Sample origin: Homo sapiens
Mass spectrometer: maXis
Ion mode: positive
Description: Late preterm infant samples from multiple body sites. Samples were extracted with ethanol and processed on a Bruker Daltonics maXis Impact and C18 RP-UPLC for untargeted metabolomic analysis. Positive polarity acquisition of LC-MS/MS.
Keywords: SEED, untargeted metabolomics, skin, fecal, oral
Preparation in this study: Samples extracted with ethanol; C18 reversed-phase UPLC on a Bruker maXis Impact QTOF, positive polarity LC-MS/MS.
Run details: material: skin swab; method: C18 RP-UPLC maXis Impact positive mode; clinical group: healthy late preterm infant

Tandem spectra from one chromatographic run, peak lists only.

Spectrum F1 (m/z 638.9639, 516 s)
<pre>
325.2034;100
337.1095;62
637.4381;41
563.3811;40
635.4595;30
117.0906;28
636.4415;26
326.2086;26
637.3745;24
</pre>

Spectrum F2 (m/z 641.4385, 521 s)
<pre>
641.4429;100
325.2027;19
337.1116;14
326.2086;7
283.2666;6
365.1428;6
338.1109;6
639.3938;6
</pre>

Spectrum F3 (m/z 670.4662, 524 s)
<pre>
670.4646;100
667.4203;5
667.5212;3
365.1453;2
668.4216;2
325.2017;2
337.1116;2
668.5180;2
447.3060;2
</pre>

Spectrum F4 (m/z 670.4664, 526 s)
<pre>
670.4656;100
667.4190;3
365.1410;2
175.1387;2
667.5179;1
668.5204;1
186.1269;1
157.1105;1
668.4083;1
389.2549;1
</pre>

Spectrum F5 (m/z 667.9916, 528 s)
<pre>
665.5038;100
365.1437;79
664.4754;56
665.4553;51
313.1961;39
505.3340;35
</pre>

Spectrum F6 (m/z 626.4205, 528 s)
<pre>
623.0419;100
624.0436;28
626.4205;12
541.0176;9
622.0381;5
478.9991;4
559.0272;3
</pre>

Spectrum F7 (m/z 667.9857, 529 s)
<pre>
665.5046;100
337.1069;74
111.8853;72
664.4818;69
325.2070;68
666.4802;65
447.3008;60
563.3934;53
389.2524;52
505.3469;50
</pre>

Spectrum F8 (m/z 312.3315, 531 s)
<pre>
312.3310;100
149.0626;44
105.0363;15
88.0777;10
</pre>

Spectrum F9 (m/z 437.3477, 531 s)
<pre>
437.3482;100
419.3372;5
213.1296;2
121.1053;2
229.1622;1
109.1019;1
135.1195;1
435.2437;1
</pre>

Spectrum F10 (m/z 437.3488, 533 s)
<pre>
437.3478;100
287.2418;6
235.1764;5
123.1184;5
423.3660;4
175.1539;4
135.1196;4
137.1350;4
149.0976;3
189.1682;3
135.0837;3
233.1993;3
261.2253;3
187.1551;3
241.2025;2
419.3408;2
191.1800;2
420.3443;2
</pre>

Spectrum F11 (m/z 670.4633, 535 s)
<pre>
670.4649;100
667.4182;11
337.1128;7
365.1443;7
668.4100;6
</pre>

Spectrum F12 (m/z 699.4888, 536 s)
<pre>
699.4857;100
117.0918;3
337.1110;2
697.4736;2
</pre>

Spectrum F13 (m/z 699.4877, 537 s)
<pre>
699.4871;100
157.1028;2
337.1081;2
175.1404;1
117.0928;1
505.3476;1
447.3008;1
697.4423;1
108.0887;1
</pre>

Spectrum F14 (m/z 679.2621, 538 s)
<pre>
365.1408;100
337.1096;60
366.1450;24
338.1140;10
117.0910;5
137.1086;3
87.0470;3
</pre>

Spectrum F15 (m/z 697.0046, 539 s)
<pre>
175.1358;100
695.4738;89
505.3372;86
337.1093;84
621.4382;69
186.1282;63
447.2944;62
505.3676;61
694.4886;57
157.1024;55
563.3772;53
311.2992;51
389.2521;51
</pre>

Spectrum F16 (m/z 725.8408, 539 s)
<pre>
725.8398;100
447.3013;9
175.1389;8
525.3536;7
699.4949;6
723.4127;6
555.3812;5
365.1416;5
</pre>

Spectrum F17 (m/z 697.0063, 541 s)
<pre>
384.3334;100
401.3588;52
389.2593;30
665.6082;26
563.3932;17
447.2943;15
694.4672;13
</pre>

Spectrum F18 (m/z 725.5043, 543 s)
<pre>
723.6125;100
725.5045;65
175.1353;6
723.3865;5
467.3156;4
723.4774;4
</pre>

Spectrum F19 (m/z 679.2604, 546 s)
<pre>
365.1404;100
337.1092;47
366.1456;24
645.6373;16
381.3879;14
338.1144;9
646.6413;6
677.4559;6
367.1468;4
382.3936;3
</pre>

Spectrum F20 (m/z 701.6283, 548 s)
<pre>
699.4828;100
384.3320;84
698.4786;73
698.9763;71
699.9850;65
401.3574;59
385.3337;40
665.6031;32
402.3575;17
666.6119;17
365.1478;16
117.0921;13
355.2999;12
131.0894;10
417.3471;8
667.6113;8
145.1010;8
400.3264;6
386.3378;5
</pre>

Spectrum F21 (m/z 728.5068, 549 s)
<pre>
728.5067;100
725.8365;28
725.5042;25
726.1736;18
726.5103;9
726.8368;4
186.1252;2
233.1774;2
175.1362;2
505.3416;2
117.0955;1
679.4757;1
621.4354;1
563.3817;1
157.1253;1
387.2510;1
389.2755;1
447.3077;1
</pre>

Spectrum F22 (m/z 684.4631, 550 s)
<pre>
684.4601;100
645.6348;37
381.3890;34
646.6395;17
365.1408;16
367.1497;15
382.3978;12
338.1132;10
366.1482;10
681.4449;8
364.3565;7
680.9488;6
175.1345;6
337.1055;6
313.0294;5
663.6476;5
661.4610;5
</pre>

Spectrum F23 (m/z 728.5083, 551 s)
<pre>
728.5065;100
725.8395;13
725.5032;13
726.1740;12
726.5079;5
726.8477;3
186.1275;2
679.4696;2
621.4265;2
389.2548;1
117.0943;1
505.3397;1
447.3011;1
563.3773;1
725.7460;1
724.9667;1
725.9237;1
725.6127;1
448.2959;1
313.2013;1
314.2108;1
</pre>

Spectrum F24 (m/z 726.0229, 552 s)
<pre>
337.1074;100
505.3380;62
389.2538;53
233.1789;50
447.2983;46
723.4037;42
175.1362;41
117.0935;41
679.4617;37
438.2993;31
724.4693;30
215.1469;29
365.1407;27
723.6156;26
291.2220;25
724.3976;25
331.2200;23
622.4268;23
467.3081;22
621.4409;22
59.0539;21
380.2512;20
563.3810;20
448.3055;19
</pre>

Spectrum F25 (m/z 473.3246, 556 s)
<pre>
361.1984;100
305.1348;63
417.2614;25
249.0689;22
362.2005;22
307.1125;14
363.1776;12
306.1362;12
418.2581;8
251.0511;7
250.0763;6
473.3266;5
471.3393;3
</pre>

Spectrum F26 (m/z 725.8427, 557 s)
<pre>
725.8382;100
723.3990;24
337.1105;9
175.1305;7
117.0913;6
115.0762;6
563.3851;5
679.4767;5
667.3412;5
157.1046;5
621.4333;4
723.5095;4
505.3426;4
233.1789;4
</pre>

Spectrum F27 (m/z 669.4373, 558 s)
<pre>
669.4371;100
667.4155;17
646.4402;11
365.1490;6
</pre>

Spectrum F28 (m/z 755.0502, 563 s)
<pre>
447.3000;100
737.5051;95
175.1341;94
505.3438;94
389.2550;89
337.1094;73
186.1275;70
563.3804;70
331.2142;69
117.0941;66
621.4304;65
680.4828;60
</pre>

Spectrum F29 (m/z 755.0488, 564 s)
<pre>
679.4695;100
447.3042;88
389.2564;66
157.1254;64
505.3432;63
563.3860;58
621.4243;53
175.1344;49
506.3485;47
186.1258;47
753.5347;46
157.1034;46
503.3205;41
117.0960;40
331.2127;39
115.0765;39
256.8380;37
737.5151;37
337.1099;32
738.5137;31
669.4241;30
</pre>

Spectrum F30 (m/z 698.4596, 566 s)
<pre>
698.4585;100
337.1095;7
675.4641;6
384.3295;4
</pre>

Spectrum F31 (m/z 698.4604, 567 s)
<pre>
698.4575;100
675.9568;8
384.3291;6
337.1086;5
401.3625;4
412.7366;4
676.4515;4
</pre>

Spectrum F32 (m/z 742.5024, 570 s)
<pre>
742.5018;100
389.2515;12
115.0760;12
387.2403;11
505.3412;10
117.0940;10
447.3006;9
563.3776;9
445.2833;8
679.4705;8
561.3608;7
331.2143;7
619.4076;6
737.5135;6
503.3265;6
313.1959;6
677.4462;6
621.4162;5
337.1105;5
467.3147;5
233.1756;5
175.1338;5
</pre>

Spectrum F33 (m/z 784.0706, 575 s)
<pre>
505.3405;100
725.8448;95
621.4289;84
737.5119;69
447.3008;65
186.1281;61
337.1110;61
726.1749;60
117.0943;58
563.3840;55
389.2486;50
233.1796;44
175.1397;43
157.1162;43
302.2118;41
679.4617;39
448.3041;36
506.3491;35
725.4984;34
</pre>

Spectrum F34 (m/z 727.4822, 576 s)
<pre>
727.4795;100
725.8427;55
725.5057;48
108.0903;8
117.0935;7
233.1772;7
704.9745;7
175.1334;6
704.4742;6
87.0471;6
137.1099;6
505.3373;5
215.1289;5
157.1245;4
447.3033;4
725.3988;4
115.0775;4
563.3860;4
251.1920;4
506.3469;4
</pre>

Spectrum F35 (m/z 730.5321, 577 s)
<pre>
727.4798;100
727.9800;72
728.4824;32
117.0923;18
728.9839;13
108.0859;9
621.4284;8
447.2946;7
166.1274;6
563.3851;6
157.1204;6
389.2560;5
186.1260;5
505.3421;5
137.1054;5
704.4733;5
175.1310;5
195.1535;5
679.4584;5
704.9868;5
233.1752;4
371.2510;4
</pre>

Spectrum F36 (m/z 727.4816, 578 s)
<pre>
727.4776;100
725.8399;69
725.5027;47
117.0914;10
166.1284;9
115.0782;9
505.3394;8
233.1800;8
389.2565;8
175.1363;7
108.0858;6
186.1268;6
365.1355;6
99.0812;6
621.4271;6
447.2960;5
59.0542;5
157.1225;5
137.1082;5
564.3853;5
</pre>

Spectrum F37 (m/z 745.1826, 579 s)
<pre>
745.1818;100
337.1071;7
742.9940;6
505.3436;5
742.5029;5
</pre>

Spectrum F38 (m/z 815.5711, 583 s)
<pre>
815.5668;100
117.0919;2
337.1028;2
621.4235;2
</pre>

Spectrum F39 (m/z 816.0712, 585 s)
<pre>
816.0698;100
814.5604;9
389.2570;3
337.1103;2
621.4285;2
679.4774;2
505.3444;2
563.3715;2
186.1269;1
680.4606;1
814.0507;1
99.0840;1
</pre>

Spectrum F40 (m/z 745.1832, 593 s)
<pre>
745.1833;100
438.2908;4
117.0926;3
737.5071;3
409.7745;3
447.2939;3
496.3340;3
409.2714;3
337.1049;2
313.2032;2
232.1118;2
525.8635;2
467.3178;2
108.0883;2
203.0921;2
</pre>
